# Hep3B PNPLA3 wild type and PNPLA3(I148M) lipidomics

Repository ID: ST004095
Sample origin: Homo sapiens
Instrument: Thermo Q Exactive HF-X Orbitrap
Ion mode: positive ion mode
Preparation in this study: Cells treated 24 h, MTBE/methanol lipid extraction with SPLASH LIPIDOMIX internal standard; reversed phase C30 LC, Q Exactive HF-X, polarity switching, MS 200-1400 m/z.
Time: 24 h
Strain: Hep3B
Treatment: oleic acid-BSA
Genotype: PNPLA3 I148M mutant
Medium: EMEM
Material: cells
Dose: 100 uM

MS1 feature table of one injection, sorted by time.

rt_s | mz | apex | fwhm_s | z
899 | 729.6610 | 2.1e6 | 25 | 1
899 | 628.4993 | 1.0e6 | 249 | -
899 | 708.6093 | 1.0e6 | 25 | -
899 | 796.6650 | 6.6e5 | 7 | 1
899 | 725.6076 | 5.9e5 | 19 | -
900 | 415.3202 | 1.2e6 | 9 | 1
900 | 1416.1267 | 7.8e5 | 5 | 1
900 | 679.5697 | 5.5e5 | 9 | 1
901 | 735.5322 | 5.7e6 | 6 | 1
901 | 697.5763 | 3.0e6 | 6 | 1
901 | 741.6134 | 1.7e6 | 6 | 1
901 | 828.6914 | 9.2e5 | 7 | 1
901 | 271.1514 | 7.8e5 | 25 | -
901 | 794.5673 | 7.7e5 | 8 | 1
901 | 739.5725 | 5.4e5 | 23 | 1
902 | 1484.9191 | 1.5e6 | 8 | 1
902 | 631.5652 | 6.7e5 | 9 | 1
903 | 1314.0814 | 7.9e5 | 4 | 1
904 | 822.6356 | 2.4e6 | 16 | 1
905 | 1337.8668 | 1.3e6 | 8 | 1
905 | 821.6508 | 1.0e6 | 12 | -
905 | 1354.8944 | 8.7e5 | 7 | 1
905 | 1160.0017 | 8.5e5 | 5 | 1
905 | 804.5898 | 6.5e6 | 7 | 1
905 | 1186.0180 | 6.4e6 | 6 | 1
905 | 591.4956 | 5.0e6 | 6 | 1
905 | 1201.9930 | 5.3e5 | 5 | 1
907 | 586.5402 | 6.4e6 | 6 | 1
907 | 902.8172 | 1.3e6 | 3 | 1
907 | 607.4697 | 1.3e6 | 6 | 1
907 | 1150.7853 | 1.0e6 | 5 | 1
907 | 876.8005 | 8.3e5 | 11 | 1
907 | 246.2426 | 6.6e5 | 42 | -
907 | 239.1487 | 4.9e5 | 66 | -
907 | 824.6147 | 6.4e6 | 8 | 1
907 | 1281.8407 | 3.6e6 | 5 | 1
907 | 551.5030 | 3.5e6 | 6 | 1
907 | 1181.0628 | 2.5e6 | 5 | 1
907 | 604.6015 | 1.0e6 | 6 | 1
907 | 848.6139 | 8.5e5 | 7 | 1
